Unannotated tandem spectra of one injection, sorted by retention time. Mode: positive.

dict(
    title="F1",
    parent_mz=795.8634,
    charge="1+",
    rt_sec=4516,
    m_z=[132.1380, 184.0730, 352.3930, 356.3881, 646.7206, 664.7311],
    height=[162, 12, 124, 14, 61, 1000]
)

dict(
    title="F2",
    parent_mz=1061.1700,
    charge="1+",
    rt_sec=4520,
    m_z=[109.1010, 184.0732, 205.1899, 210.2483, 256.8716, 266.7802, 342.0179, 495.8125, 519.2133, 584.8249, 796.7433, 928.3725, 953.2707, 1043.0959],
    height=[124, 1000, 184, 131, 122, 120, 145, 137, 134, 131, 127, 131, 124, 128]
)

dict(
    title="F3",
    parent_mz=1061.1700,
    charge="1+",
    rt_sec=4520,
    m_z=[607.9167, 808.0261, 809.2410, 1003.3831, 1004.6868, 1005.5364, 1006.3198, 1008.4739, 1024.8407, 1025.4723, 1026.3754, 1042.4352, 1043.4364, 1044.4165],
    height=[19, 16, 19, 21, 18, 65, 56, 23, 26, 69, 64, 99, 1000, 90]
)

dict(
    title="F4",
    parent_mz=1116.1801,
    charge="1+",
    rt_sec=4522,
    m_z=[112.9071, 152.8716, 172.8891, 173.0963, 272.8507, 425.6597, 499.8383, 574.1029, 708.6655, 859.9381, 959.6667, 1059.9558, 1098.1908, 1116.1835],
    height=[34, 28, 29, 45, 35, 36, 36, 34, 41, 54, 36, 70, 34, 1000]
)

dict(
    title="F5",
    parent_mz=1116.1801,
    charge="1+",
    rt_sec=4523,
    m_z=[527.6180, 761.1954, 808.1387, 817.2542, 860.0831, 864.1455, 906.0061, 1060.3755, 1078.5928, 1081.5885, 1083.8676, 1086.5848, 1098.4858, 1099.5106],
    height=[71, 168, 98, 92, 444, 173, 85, 636, 81, 73, 91, 101, 1000, 194]
)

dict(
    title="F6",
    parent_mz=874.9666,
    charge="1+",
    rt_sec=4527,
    m_z=[562.9432, 575.8582, 590.9851, 619.0211, 638.9511, 689.9141, 816.8522, 856.4592, 857.2933, 858.2666],
    height=[94, 115, 86, 81, 84, 140, 79, 72, 843, 1000]
)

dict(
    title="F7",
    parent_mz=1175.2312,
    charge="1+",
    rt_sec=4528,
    m_z=[116.0045, 257.2637, 263.2919, 378.0813, 384.7025, 384.8003, 441.4066, 786.1079, 1006.9247, 1049.3469, 1062.9703, 1119.0339, 1175.2289],
    height=[32, 37, 29, 34, 31, 30, 28, 34, 38, 37, 265, 114, 1000]
)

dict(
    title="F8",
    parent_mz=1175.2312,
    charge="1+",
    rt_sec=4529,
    m_z=[629.8208, 1062.4316, 1063.3434, 1074.5829, 1117.4132, 1118.4634, 1119.3851, 1120.1361, 1120.8474, 1133.4380, 1143.7935, 1156.7935, 1157.5594, 1158.5505],
    height=[21, 13, 66, 25, 22, 72, 1000, 35, 13, 12, 16, 28, 184, 25]
)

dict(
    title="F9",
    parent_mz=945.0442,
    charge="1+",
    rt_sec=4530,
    m_z=[604.7784, 619.8163, 884.9282, 886.2148, 887.1586, 889.1549, 898.5159, 899.3336, 903.1504, 909.2479, 910.2943, 926.5007, 927.3995, 928.2819],
    height=[19, 20, 82, 29, 41, 21, 21, 20, 31, 24, 24, 209, 573, 1000]
)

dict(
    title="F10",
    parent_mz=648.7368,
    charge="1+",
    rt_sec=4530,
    m_z=[647.7263, 648.3080, 648.4072, 648.4563, 648.5061, 648.5522, 648.7364, 648.9072, 648.9557, 649.0049],
    height=[316, 5, 6, 6, 7, 6, 1000, 6, 7, 6]
)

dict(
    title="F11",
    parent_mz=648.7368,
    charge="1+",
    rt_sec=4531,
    m_z=[648.1293, 648.9713],
    height=[328, 1000]
)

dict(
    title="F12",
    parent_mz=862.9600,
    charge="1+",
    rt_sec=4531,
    m_z=[282.3159, 296.3315, 297.3350, 300.3263, 301.3297, 302.3326, 328.3578, 352.3942, 353.3976, 356.3893, 357.3924, 843.9454, 844.9488, 862.9606],
    height=[42, 99, 67, 424, 277, 37, 29, 49, 47, 212, 183, 75, 51, 1000]
)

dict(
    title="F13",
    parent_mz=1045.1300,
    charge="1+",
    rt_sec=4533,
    m_z=[539.9373, 540.8280, 635.1046, 793.0095, 933.3337, 989.2014, 992.5089, 1009.6182, 1010.4509, 1013.3553, 1026.8763, 1027.5428, 1028.3969, 1030.3004],
    height=[57, 51, 94, 56, 67, 139, 112, 117, 1000, 58, 318, 736, 454, 92]
)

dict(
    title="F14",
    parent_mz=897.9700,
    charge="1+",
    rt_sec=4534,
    m_z=[463.7161, 561.8022, 603.9124, 701.9781, 716.0880, 730.1210, 757.9636, 814.1699, 828.2577, 842.1979, 871.4272, 879.3717, 880.2185, 881.1925],
    height=[79, 77, 79, 66, 76, 73, 77, 91, 80, 133, 68, 96, 1000, 159]
)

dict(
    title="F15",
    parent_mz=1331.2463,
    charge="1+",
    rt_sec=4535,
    m_z=[665.0385, 666.0916, 667.0195, 668.0367, 754.6759, 875.1239, 1023.3285, 1091.3774, 1233.6694, 1272.3878, 1274.7379, 1313.7256, 1314.7122, 1315.6479],
    height=[89, 262, 294, 142, 80, 79, 87, 88, 83, 137, 188, 255, 585, 1000]
)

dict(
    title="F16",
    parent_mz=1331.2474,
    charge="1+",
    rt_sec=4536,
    m_z=[353.3926, 551.6068, 664.9417, 665.9181, 666.9557, 694.0707, 954.0862, 1164.5454, 1255.8289, 1271.6130, 1296.4369, 1312.8235, 1314.0820, 1314.7799],
    height=[65, 75, 362, 1000, 598, 86, 117, 63, 73, 69, 91, 304, 543, 672]
)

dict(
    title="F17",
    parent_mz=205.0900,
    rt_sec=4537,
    m_z=[143.1820, 149.1353, 159.2015, 163.1684, 163.8816, 177.0823, 178.1709],
    height=[26, 1000, 85, 396, 167, 312, 39]
)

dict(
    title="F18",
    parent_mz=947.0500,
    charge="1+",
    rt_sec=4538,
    m_z=[97.1011, 111.1176, 124.1128, 228.7379, 300.3282, 307.1885, 356.3872, 369.9552, 450.7802, 922.9761, 928.0262, 929.0521],
    height=[445, 284, 501, 331, 430, 345, 1000, 308, 333, 400, 430, 489]
)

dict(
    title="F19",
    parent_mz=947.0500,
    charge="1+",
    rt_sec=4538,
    m_z=[590.8940, 606.9653, 625.0138, 646.9572, 662.9847, 886.5679, 887.3944, 889.1842, 912.1714, 917.4275, 928.5205, 929.4152, 930.2776, 931.3058],
    height=[58, 33, 77, 34, 37, 56, 34, 53, 39, 46, 399, 575, 1000, 50]
)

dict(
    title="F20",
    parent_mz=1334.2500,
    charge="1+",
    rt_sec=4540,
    m_z=[695.0752, 751.1051, 760.0991, 1234.6290, 1246.5341, 1274.8027, 1275.7445, 1276.7881, 1277.7539, 1298.7194, 1304.4015, 1315.9751, 1317.0248, 1317.7793],
    height=[109, 120, 84, 109, 128, 332, 152, 124, 91, 108, 147, 445, 1000, 344]
)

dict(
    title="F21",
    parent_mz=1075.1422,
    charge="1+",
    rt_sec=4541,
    m_z=[97.1009, 115.0752, 123.1162, 201.1246, 209.7811, 260.2519, 342.1060, 393.4741, 393.7748, 418.1823, 514.4406, 592.0336, 1042.3900, 1057.1104],
    height=[681, 1000, 594, 479, 480, 458, 426, 429, 439, 447, 430, 458, 599, 555]
)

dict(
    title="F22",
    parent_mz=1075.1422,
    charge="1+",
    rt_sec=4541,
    m_z=[998.2301, 1004.6062, 1008.4504, 1010.3888, 1015.0841, 1019.3728, 1022.5123, 1028.1440, 1037.5013, 1038.4258, 1040.5359, 1056.5216, 1057.4630, 1058.3124],
    height=[311, 105, 107, 400, 117, 127, 319, 536, 151, 111, 165, 292, 1000, 197]
)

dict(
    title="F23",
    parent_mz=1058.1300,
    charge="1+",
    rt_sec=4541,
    m_z=[106.9261, 140.9125, 184.0731, 196.2389, 217.1228, 262.8578, 494.2787, 548.6163, 650.1654, 680.3715, 690.4255, 821.6147, 1020.5123, 1040.1549],
    height=[261, 208, 1000, 232, 772, 235, 219, 211, 271, 244, 253, 218, 254, 470]
)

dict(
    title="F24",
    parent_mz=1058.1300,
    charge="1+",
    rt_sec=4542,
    m_z=[704.1763, 790.1676, 791.6086, 805.9083, 1000.0928, 1002.3844, 1022.2810, 1023.5894, 1024.4757, 1028.3445, 1030.5856, 1039.5662, 1040.4310, 1041.4084],
    height=[40, 43, 40, 81, 40, 52, 149, 236, 40, 70, 38, 300, 1000, 578]
)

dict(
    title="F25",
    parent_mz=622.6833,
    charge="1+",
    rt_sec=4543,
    m_z=[604.9221, 605.8787],
    height=[1000, 56]
)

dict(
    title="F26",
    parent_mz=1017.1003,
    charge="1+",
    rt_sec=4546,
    m_z=[415.4620, 596.4626, 597.1190, 663.9128, 887.3571, 905.1641, 916.7759, 955.4509, 957.3463, 976.4591, 983.2286, 1000.2302, 1001.3940, 1002.1592],
    height=[14, 31, 15, 13, 17, 14, 13, 14, 20, 15, 48, 234, 1000, 22]
)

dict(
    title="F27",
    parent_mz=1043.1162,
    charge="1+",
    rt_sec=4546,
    m_z=[115.9537, 123.1161, 196.8320, 203.1425, 255.1127, 332.9521, 388.1677, 398.6794, 465.9375, 539.5943, 557.9633, 561.4302, 646.3132, 1001.0271],
    height=[604, 861, 586, 1000, 558, 564, 758, 565, 548, 990, 546, 558, 605, 576]
)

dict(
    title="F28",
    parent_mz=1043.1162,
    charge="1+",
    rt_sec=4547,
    m_z=[538.9180, 539.9160, 956.4391, 970.4427, 984.3687, 988.4797, 991.5586, 1009.3818, 1010.0334, 1012.5452, 1014.3998, 1025.4467, 1026.3677, 1027.3986],
    height=[75, 60, 35, 76, 73, 48, 96, 1000, 32, 41, 39, 127, 354, 574]
)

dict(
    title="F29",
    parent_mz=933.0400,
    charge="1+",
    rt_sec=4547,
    m_z=[352.3937, 353.3972, 591.6638, 618.6913, 619.6949, 620.6983, 623.6890, 646.7218, 647.7261, 648.7297, 675.7575, 914.0234, 915.0256, 933.0383],
    height=[94, 69, 71, 300, 704, 152, 65, 132, 327, 83, 80, 455, 169, 1000]
)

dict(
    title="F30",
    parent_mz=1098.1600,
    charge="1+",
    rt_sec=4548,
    m_z=[1038.2863, 1039.4490, 1040.4086, 1041.3514, 1042.3765, 1052.5784, 1062.3947, 1063.4967, 1065.4904, 1066.4673, 1067.4299, 1079.5920, 1080.4769, 1081.5293],
    height=[91, 52, 99, 96, 276, 56, 205, 84, 50, 49, 67, 284, 1000, 253]
)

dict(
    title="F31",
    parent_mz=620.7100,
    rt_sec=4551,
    m_z=[602.8066],
    height=[1000]
)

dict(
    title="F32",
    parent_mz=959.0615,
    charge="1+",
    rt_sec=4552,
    m_z=[578.8881, 603.9164, 631.9476, 651.0974, 744.1978, 846.2368, 899.1447, 901.1514, 913.2687, 924.2720, 925.2440, 940.3871, 941.3202, 942.2513],
    height=[48, 43, 46, 46, 45, 83, 50, 116, 41, 100, 53, 334, 898, 1000]
)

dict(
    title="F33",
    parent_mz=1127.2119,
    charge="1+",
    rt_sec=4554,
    m_z=[1009.4213, 1023.8706, 1067.4639, 1071.4771, 1080.5787, 1081.5797, 1083.3522, 1085.5814, 1091.4617, 1092.4893, 1095.6311, 1099.6262, 1109.4927, 1110.4666],
    height=[39, 44, 61, 128, 230, 36, 43, 48, 80, 45, 87, 36, 1000, 99]
)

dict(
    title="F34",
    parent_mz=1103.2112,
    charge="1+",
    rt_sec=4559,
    m_z=[553.8979, 566.8694, 608.0347, 681.0212, 851.5045, 1014.6852, 1030.2560, 1044.2130, 1045.4746, 1047.0403, 1047.8463, 1048.4694, 1085.5062, 1086.3799],
    height=[74, 69, 80, 78, 119, 68, 86, 112, 136, 289, 100, 157, 1000, 151]
)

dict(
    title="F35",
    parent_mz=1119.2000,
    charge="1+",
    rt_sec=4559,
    m_z=[131.1303, 439.9047, 470.4196, 478.0557, 517.7696, 614.5405, 615.5402, 626.0223, 781.8912, 808.4126, 915.8205, 1073.0408, 1101.1550, 1119.1927],
    height=[23, 22, 23, 25, 22, 44, 52, 23, 24, 27, 21, 29, 37, 1000]
)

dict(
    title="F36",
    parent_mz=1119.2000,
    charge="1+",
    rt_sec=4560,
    m_z=[614.7780, 615.7569, 1007.2825, 1021.2648, 1033.3606, 1059.5691, 1061.4562, 1062.4596, 1063.3325, 1074.2588, 1075.4254, 1078.6385, 1101.4186, 1102.3865],
    height=[337, 189, 110, 93, 86, 147, 122, 146, 489, 74, 113, 93, 1000, 135]
)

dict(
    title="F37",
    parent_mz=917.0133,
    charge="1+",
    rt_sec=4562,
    m_z=[590.7876, 592.9417, 594.9771, 603.7803, 646.9689, 749.1208, 804.1696, 857.0449, 859.1255, 871.4188, 887.3440, 898.3094, 899.2537, 900.2548],
    height=[45, 50, 61, 55, 54, 52, 62, 127, 69, 45, 60, 216, 812, 1000]
)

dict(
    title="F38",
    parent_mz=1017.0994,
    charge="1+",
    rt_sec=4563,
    m_z=[227.2429, 332.2992, 499.8593, 534.9928, 545.1152, 643.5652, 670.5903, 785.2439, 876.6414, 885.6993],
    height=[960, 740, 788, 929, 790, 784, 1000, 924, 907, 920]
)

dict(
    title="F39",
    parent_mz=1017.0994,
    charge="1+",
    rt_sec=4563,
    m_z=[606.9491, 663.0759, 912.2325, 956.5347, 957.3073, 961.2620, 964.4242, 967.1382, 971.4011, 981.4011, 982.4093, 999.2894, 1000.4042, 1001.3658],
    height=[35, 49, 18, 13, 16, 14, 27, 12, 15, 15, 51, 265, 1000, 32]
)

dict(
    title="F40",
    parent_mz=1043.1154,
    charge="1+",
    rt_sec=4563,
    m_z=[109.1008, 138.0390, 184.0744, 342.8740, 384.6967, 550.0274, 826.7225, 837.9016, 904.6461],
    height=[985, 698, 982, 753, 718, 719, 779, 761, 1000]
)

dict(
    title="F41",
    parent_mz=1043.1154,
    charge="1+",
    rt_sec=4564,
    m_z=[622.9284, 902.5135, 969.3838, 983.3739, 985.4351, 990.4443, 998.3574, 1007.4148, 1008.3920, 1013.4955, 1024.6263, 1025.4623, 1026.4421, 1027.4821],
    height=[73, 39, 77, 51, 55, 87, 36, 135, 775, 53, 218, 790, 1000, 38]
)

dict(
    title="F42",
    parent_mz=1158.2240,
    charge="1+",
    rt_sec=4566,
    m_z=[565.8143, 903.3191, 947.4381, 951.1160, 1047.4807, 1061.3320, 1089.5342, 1103.2770, 1106.6007, 1115.5195, 1123.4507, 1124.9457, 1141.4789, 1142.4650],
    height=[88, 144, 84, 94, 86, 98, 88, 546, 147, 126, 127, 150, 1000, 280]
)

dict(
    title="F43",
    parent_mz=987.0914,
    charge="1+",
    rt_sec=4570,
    m_z=[197.1839, 631.8694, 676.0353, 913.3737, 927.1316, 928.1112, 929.1968, 951.5046, 952.4276, 956.4200, 968.6466, 969.5798, 970.3622, 971.1949],
    height=[23, 25, 22, 22, 56, 40, 39, 63, 46, 32, 274, 650, 1000, 42]
)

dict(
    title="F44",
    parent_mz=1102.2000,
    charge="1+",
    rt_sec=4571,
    m_z=[606.8558, 608.0474, 746.9796, 990.3562, 1028.5717, 1032.4150, 1042.2872, 1043.1925, 1046.3258, 1064.7183, 1072.5260, 1084.5238, 1085.3795, 1093.8356],
    height=[159, 226, 92, 91, 115, 96, 84, 94, 274, 111, 121, 1000, 134, 122]
)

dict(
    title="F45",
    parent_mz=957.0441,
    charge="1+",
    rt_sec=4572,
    m_z=[645.1174, 647.0679, 721.1293, 855.6934, 897.0233, 899.2197, 900.3994, 912.4375, 921.4155, 922.3595, 923.6670, 938.5265, 939.3816, 940.3357],
    height=[37, 39, 39, 35, 65, 201, 95, 54, 75, 202, 49, 274, 1000, 994]
)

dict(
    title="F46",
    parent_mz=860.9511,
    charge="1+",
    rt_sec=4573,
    m_z=[272.2947, 282.3156, 296.3311, 300.3260, 328.3573, 338.3778, 352.3936, 356.3887, 842.9410, 860.9515],
    height=[5, 25, 55, 233, 21, 15, 29, 132, 42, 1000]
)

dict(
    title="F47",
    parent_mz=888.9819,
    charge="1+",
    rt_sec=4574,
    m_z=[268.2996, 272.2948, 282.3151, 296.3311, 300.3259, 310.3468, 324.3621, 328.3572, 338.3779, 352.3936, 356.3885, 384.4199, 870.9723, 888.9824],
    height=[8, 32, 10, 23, 111, 10, 26, 107, 22, 38, 171, 7, 41, 1000]
)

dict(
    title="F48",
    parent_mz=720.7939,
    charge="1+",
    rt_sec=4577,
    m_z=[184.1111, 357.2798, 380.6901, 398.6611, 408.7033, 440.7510, 482.8055, 566.8630, 579.7607, 660.9906, 662.8092, 702.3936, 703.0765, 704.0438],
    height=[59, 1000, 40, 125, 54, 81, 56, 128, 98, 41, 46, 94, 657, 497]
)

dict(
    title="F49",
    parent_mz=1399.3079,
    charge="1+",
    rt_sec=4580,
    m_z=[792.3301, 824.0103, 839.1279, 840.0985, 1288.7810, 1301.5337, 1313.7692, 1340.5544, 1342.9185, 1356.8323, 1370.4204, 1381.7314, 1382.8209, 1383.7700],
    height=[124, 142, 97, 93, 92, 87, 99, 126, 94, 105, 83, 109, 596, 1000]
)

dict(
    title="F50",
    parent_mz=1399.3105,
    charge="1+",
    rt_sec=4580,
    m_z=[529.8047, 531.7213, 614.0715, 687.9733, 791.1737, 795.0793, 886.1851, 954.3513, 1158.4376, 1172.4608, 1226.5774, 1343.7025, 1381.9791, 1382.7937],
    height=[64, 55, 58, 62, 102, 55, 68, 60, 59, 70, 126, 134, 272, 1000]
)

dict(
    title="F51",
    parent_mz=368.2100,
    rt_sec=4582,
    m_z=[132.1468, 132.8358, 159.1969, 184.2245, 195.2165, 238.2644, 310.3201, 322.3240, 323.3867, 326.3572, 332.4109, 333.3219, 350.4048, 351.3750],
    height=[1000, 51, 19, 16, 16, 16, 62, 17, 18, 50, 25, 29, 333, 84]
)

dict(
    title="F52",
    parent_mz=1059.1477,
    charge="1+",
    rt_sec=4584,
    m_z=[144.8526, 164.0591, 173.0956, 184.0730, 201.1272, 256.0212, 270.9255, 374.8745, 461.0775, 474.4247, 866.3197, 959.6824, 1042.1400, 1059.1409],
    height=[68, 55, 91, 1000, 725, 57, 56, 62, 72, 70, 65, 64, 97, 448]
)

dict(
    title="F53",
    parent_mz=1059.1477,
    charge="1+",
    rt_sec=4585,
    m_z=[485.7166, 607.8946, 663.1082, 878.2192, 955.0657, 975.0143, 1000.1572, 1007.5403, 1018.3663, 1025.5140, 1041.7208, 1042.4424, 1043.4430, 1044.4690],
    height=[11, 11, 17, 10, 26, 23, 29, 10, 11, 41, 50, 119, 1000, 12]
)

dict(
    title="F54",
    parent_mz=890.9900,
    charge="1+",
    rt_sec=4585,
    m_z=[272.2948, 296.3310, 300.3259, 301.3292, 324.3623, 328.3572, 329.3607, 352.3934, 353.3969, 356.3886, 357.3919, 871.9757, 872.9778, 890.9903],
    height=[59, 41, 183, 108, 37, 173, 115, 56, 43, 246, 193, 82, 48, 1000]
)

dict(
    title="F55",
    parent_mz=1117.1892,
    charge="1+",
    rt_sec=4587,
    m_z=[612.9436, 783.9146, 865.1626, 978.1833, 1005.3899, 1057.3699, 1078.4991, 1079.5778, 1081.8947, 1084.3899, 1085.3939, 1096.4120, 1099.3185, 1100.4567],
    height=[130, 242, 244, 198, 129, 255, 163, 368, 242, 175, 164, 155, 1000, 413]
)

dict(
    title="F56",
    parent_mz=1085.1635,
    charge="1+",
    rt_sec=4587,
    m_z=[123.1154, 124.9994, 157.1947, 184.0730, 189.0016, 243.1747, 517.7177, 538.5841, 598.6736, 815.7502, 998.7182, 1035.4530, 1067.1648, 1079.3921],
    height=[31, 50, 30, 1000, 31, 56, 41, 47, 37, 37, 34, 36, 67, 44]
)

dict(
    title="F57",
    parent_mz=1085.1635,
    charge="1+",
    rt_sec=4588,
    m_z=[831.6130, 832.8870, 1011.4236, 1025.2744, 1026.3846, 1027.3647, 1032.4811, 1041.4790, 1049.3884, 1050.4160, 1051.3940, 1066.8751, 1067.5977, 1068.4523],
    height=[25, 68, 79, 77, 33, 35, 199, 39, 115, 1000, 46, 139, 467, 686]
)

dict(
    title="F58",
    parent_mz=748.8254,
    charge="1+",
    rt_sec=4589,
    m_z=[184.2144, 301.2855, 327.6534, 576.9130, 594.9286, 607.8199, 661.0531, 688.8881, 690.3696, 705.2347, 705.8551, 712.8639, 730.9375, 732.0017],
    height=[99, 474, 75, 83, 104, 198, 311, 84, 121, 97, 257, 79, 1000, 593]
)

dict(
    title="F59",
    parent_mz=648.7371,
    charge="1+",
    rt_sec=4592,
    m_z=[647.7259, 648.3586, 648.4574, 648.5063, 648.5525, 648.7358, 648.9057, 648.9559, 649.0033, 649.0567, 649.1019, 649.1572],
    height=[542, 5, 6, 6, 6, 1000, 6, 8, 6, 7, 5, 5]
)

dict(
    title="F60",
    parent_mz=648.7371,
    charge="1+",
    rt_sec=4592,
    m_z=[630.8438],
    height=[1000]
)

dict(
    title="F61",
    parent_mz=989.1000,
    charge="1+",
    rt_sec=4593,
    m_z=[96.0883, 111.1160, 122.8803, 127.0130, 132.1223, 204.7939, 356.3852, 371.7276, 380.7130, 416.3826, 490.7792, 738.2824, 897.8683, 929.0682],
    height=[389, 439, 420, 434, 463, 387, 1000, 381, 472, 465, 406, 444, 486, 397]
)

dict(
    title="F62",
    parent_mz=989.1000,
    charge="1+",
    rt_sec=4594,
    m_z=[561.5945, 632.9015, 868.8485, 891.1470, 892.2767, 927.4043, 928.6382, 932.2072, 954.1523, 957.1841, 970.5786, 971.5239, 972.3406, 973.0660],
    height=[31, 63, 36, 51, 67, 37, 48, 36, 125, 33, 290, 540, 1000, 30]
)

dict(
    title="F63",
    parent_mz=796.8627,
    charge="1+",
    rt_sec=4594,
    m_z=[665.7363, 796.8626],
    height=[23, 1000]
)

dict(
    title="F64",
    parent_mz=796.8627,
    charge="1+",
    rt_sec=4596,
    m_z=[523.7207, 664.9951, 665.9340, 666.5835, 779.0331],
    height=[32, 175, 1000, 38, 20]
)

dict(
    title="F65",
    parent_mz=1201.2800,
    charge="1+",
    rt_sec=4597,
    m_z=[105.9226, 109.0182, 161.8265, 232.1529, 319.0874, 577.2303, 654.4442, 692.7039, 695.2856, 921.6119, 928.4127, 1145.0585, 1201.2649],
    height=[53, 47, 49, 54, 63, 58, 59, 60, 60, 51, 65, 71, 1000]
)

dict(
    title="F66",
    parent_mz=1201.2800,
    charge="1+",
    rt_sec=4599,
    m_z=[683.1028, 703.8468, 944.4478, 1047.3146, 1089.5942, 1141.9570, 1143.5685, 1145.4266, 1146.5936, 1148.2987, 1150.7565, 1166.6422, 1183.4502, 1184.5991],
    height=[112, 102, 138, 102, 128, 106, 241, 1000, 118, 104, 138, 113, 934, 217]
)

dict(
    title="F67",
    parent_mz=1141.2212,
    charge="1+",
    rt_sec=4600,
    m_z=[872.6665, 1023.1472, 1039.5106, 1082.2869, 1083.3481, 1085.4752, 1093.4640, 1094.6442, 1098.2770, 1105.4656, 1106.5773, 1122.7817, 1123.6107, 1124.4897],
    height=[60, 78, 76, 69, 90, 90, 79, 80, 71, 196, 152, 72, 1000, 167]
)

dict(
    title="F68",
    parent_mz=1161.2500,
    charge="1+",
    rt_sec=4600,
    m_z=[266.3060, 269.2953, 552.6082, 553.6108, 608.6705, 609.6699, 614.5280, 620.1727, 713.9410, 765.4833, 839.4405, 897.4042, 1143.2129, 1161.2468],
    height=[50, 37, 124, 96, 69, 138, 57, 39, 43, 39, 41, 38, 56, 1000]
)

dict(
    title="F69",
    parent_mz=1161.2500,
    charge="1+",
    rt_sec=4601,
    m_z=[524.9891, 552.8167, 553.8823, 580.9381, 608.9236, 609.9628, 614.8157, 615.7918, 638.0260, 665.9154, 1101.3519, 1105.3571, 1119.5146, 1143.5352],
    height=[170, 801, 826, 231, 1000, 524, 490, 368, 239, 141, 129, 523, 193, 868]
)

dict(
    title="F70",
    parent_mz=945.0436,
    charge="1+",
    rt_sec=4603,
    m_z=[352.6619, 618.8526, 782.8566, 885.0638, 886.0808, 887.0935, 909.2311, 910.3314, 913.2241, 915.4153, 916.4874, 927.1747, 928.2646, 929.0154],
    height=[27, 18, 28, 53, 21, 47, 29, 43, 24, 22, 22, 516, 1000, 54]
)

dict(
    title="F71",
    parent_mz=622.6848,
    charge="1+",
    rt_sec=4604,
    m_z=[604.9152, 605.7783],
    height=[1000, 55]
)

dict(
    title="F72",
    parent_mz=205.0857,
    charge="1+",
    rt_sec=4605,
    m_z=[123.1482, 132.9122, 147.1310, 149.0796, 159.0989, 163.0653, 176.1291, 180.8518, 188.0626],
    height=[66, 26, 77, 1000, 61, 641, 31, 18, 27]
)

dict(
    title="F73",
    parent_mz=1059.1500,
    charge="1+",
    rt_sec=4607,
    m_z=[498.5276, 606.8210, 936.3538, 996.6112, 998.8823, 1003.3643, 1005.8657, 1006.4940, 1024.3859, 1040.7915, 1041.4302, 1042.4050, 1043.2195],
    height=[13, 19, 10, 12, 11, 10, 10, 13, 41, 44, 141, 1000, 38]
)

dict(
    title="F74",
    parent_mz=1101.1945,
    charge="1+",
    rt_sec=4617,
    m_z=[594.9444, 596.0101, 1041.4949, 1048.5900, 1064.7341, 1065.6908, 1066.6753, 1069.5447, 1082.5789, 1083.6165, 1084.5092, 1085.6085],
    height=[16, 28, 16, 36, 13, 12, 46, 14, 41, 143, 1000, 32]
)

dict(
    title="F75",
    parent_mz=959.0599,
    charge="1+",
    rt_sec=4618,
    m_z=[604.0570, 646.9369, 647.9363, 659.9196, 843.0587, 898.9890, 901.1688, 923.3414, 927.2301, 929.4034, 940.3759, 941.3284, 942.3146, 943.2612],
    height=[28, 95, 63, 40, 33, 53, 28, 57, 32, 55, 75, 584, 1000, 27]
)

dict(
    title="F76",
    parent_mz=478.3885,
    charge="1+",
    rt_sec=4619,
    m_z=[297.3493, 337.2611, 379.7300, 389.7644, 393.3013, 401.9220, 419.4201, 420.3653, 433.6566, 435.5226, 442.5071, 444.3209, 459.6654, 461.5329],
    height=[147, 239, 105, 92, 212, 109, 242, 532, 235, 106, 97, 102, 494, 1000]
)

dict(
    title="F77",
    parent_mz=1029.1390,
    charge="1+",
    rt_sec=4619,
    m_z=[97.1009, 106.9935, 166.8974, 184.0731, 296.3325, 356.3919, 385.3944, 435.4915, 591.3249, 622.8349, 737.8619, 763.2365, 823.3790, 1011.1001],
    height=[422, 292, 329, 516, 467, 371, 305, 313, 278, 296, 297, 271, 271, 1000]
)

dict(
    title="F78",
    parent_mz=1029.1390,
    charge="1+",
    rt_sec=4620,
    m_z=[704.9788, 715.9993, 730.0596, 875.9119, 927.4364, 968.9561, 970.1158, 971.4805, 972.8027, 992.3799, 999.2476, 1010.9241, 1011.5432, 1012.4353],
    height=[59, 64, 68, 53, 74, 120, 214, 65, 76, 96, 229, 341, 1000, 786]
)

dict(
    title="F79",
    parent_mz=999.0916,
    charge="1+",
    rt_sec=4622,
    m_z=[841.2454, 860.0179, 901.3517, 925.2661, 938.7885, 940.1293, 941.4105, 942.4276, 943.3337, 956.2362, 963.4999, 964.3419, 981.4225, 982.3934],
    height=[61, 48, 86, 55, 83, 106, 147, 182, 52, 77, 80, 128, 1000, 473]
)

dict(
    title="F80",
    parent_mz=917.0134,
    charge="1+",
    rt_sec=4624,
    m_z=[282.3155, 296.3311, 300.3259, 301.3294, 324.3620, 328.3573, 338.3780, 352.3936, 353.3964, 356.3886, 357.3917, 899.0031, 900.0063, 917.0154],
    height=[65, 151, 526, 25, 14, 47, 176, 308, 19, 1000, 57, 135, 22, 517]
)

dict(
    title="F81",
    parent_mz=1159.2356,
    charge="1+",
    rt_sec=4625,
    m_z=[91.0314, 105.0661, 273.2308, 310.7159, 386.7062, 448.9089, 519.8752, 548.0231, 712.6812, 758.2994, 781.8261, 811.7404, 1131.7782, 1159.2250],
    height=[54, 48, 49, 50, 51, 52, 51, 53, 58, 64, 54, 62, 71, 1000]
)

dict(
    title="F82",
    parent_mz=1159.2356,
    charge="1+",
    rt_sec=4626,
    m_z=[579.9984, 850.3890, 1025.1941, 1094.4768, 1099.4933, 1100.3654, 1101.4652, 1106.4258, 1121.7371, 1122.8199, 1127.5509, 1140.8754, 1141.5917, 1142.4982],
    height=[264, 168, 202, 268, 367, 224, 121, 310, 119, 160, 248, 365, 1000, 274]
)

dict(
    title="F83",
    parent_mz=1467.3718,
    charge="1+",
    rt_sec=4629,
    m_z=[833.2793, 861.3221, 863.2706, 875.7869, 889.2509, 893.1221, 906.2046, 907.2021, 917.3285, 1407.8290, 1408.8242, 1449.8794, 1450.8678, 1451.7343],
    height=[214, 722, 320, 236, 251, 196, 507, 279, 982, 194, 290, 339, 722, 1000]
)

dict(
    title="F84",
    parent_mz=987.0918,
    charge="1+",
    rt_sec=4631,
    m_z=[97.1015, 272.2955, 338.3794, 352.3935, 356.3897, 632.7048, 646.7239, 647.7260, 674.7542, 675.7573, 968.0726, 969.0762, 970.0844, 987.0919],
    height=[27, 20, 40, 123, 104, 20, 99, 22, 214, 39, 23, 153, 68, 1000]
)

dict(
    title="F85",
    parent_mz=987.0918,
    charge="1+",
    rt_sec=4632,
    m_z=[675.0228, 676.0089, 760.8645, 926.9932, 928.2125, 931.3630, 941.6997, 943.1261, 950.4244, 957.2478, 968.3523, 969.4156, 970.3848, 971.4745],
    height=[27, 35, 28, 68, 37, 32, 44, 38, 51, 32, 109, 655, 1000, 39]
)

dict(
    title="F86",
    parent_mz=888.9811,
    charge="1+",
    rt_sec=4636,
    m_z=[268.2989, 272.2946, 282.3156, 296.3307, 300.3257, 310.3468, 324.3619, 328.3569, 338.3777, 352.3932, 356.3883, 384.4196, 870.9716, 888.9819],
    height=[6, 28, 11, 25, 106, 11, 24, 101, 22, 37, 157, 5, 43, 1000]
)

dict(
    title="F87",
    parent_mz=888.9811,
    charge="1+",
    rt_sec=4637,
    m_z=[871.2559, 872.2452],
    height=[1000, 411]
)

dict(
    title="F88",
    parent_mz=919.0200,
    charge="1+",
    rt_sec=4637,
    m_z=[296.3311, 297.3348, 300.3261, 301.3295, 338.3781, 339.3816, 352.3939, 353.3972, 356.3888, 357.3921, 358.3950, 900.0084, 901.0104, 919.0221],
    height=[55, 32, 251, 137, 50, 35, 106, 76, 439, 326, 38, 101, 47, 1000]
)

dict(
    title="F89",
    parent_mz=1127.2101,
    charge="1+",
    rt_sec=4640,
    m_z=[501.4477, 518.6216, 803.0438, 969.5012, 1053.3558, 1054.0997, 1068.1820, 1082.8687, 1091.4962, 1093.5994, 1097.7786, 1108.7518, 1109.5610, 1110.5698],
    height=[68, 89, 87, 96, 144, 81, 141, 87, 74, 75, 132, 126, 1000, 89]
)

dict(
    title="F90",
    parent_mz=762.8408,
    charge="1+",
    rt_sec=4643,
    m_z=[100.1118, 124.9999, 184.0731, 185.0766, 186.0773, 338.3778, 356.3884, 506.5644, 744.8317, 762.8438],
    height=[20, 17, 697, 134, 53, 29, 1000, 14, 15, 578]
)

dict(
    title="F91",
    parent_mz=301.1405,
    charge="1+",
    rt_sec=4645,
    m_z=[191.1700, 199.2155, 200.2199, 211.2460, 213.2707, 218.1706, 223.1961, 241.2580, 243.1411, 245.2737, 259.2492, 274.1363, 283.2921, 292.3667],
    height=[67, 141, 85, 168, 101, 73, 52, 451, 229, 171, 82, 61, 1000, 136]
)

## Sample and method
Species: Homo sapiens
Mass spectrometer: LTQ Orbitrap Velos
Run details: treatment: mock infection; time: 12 h; method: lipidomics LC-MS/MS positive mode, HSS T3 column, LTQ Orbitrap Velos; material: primary human airway epithelial cells
Study: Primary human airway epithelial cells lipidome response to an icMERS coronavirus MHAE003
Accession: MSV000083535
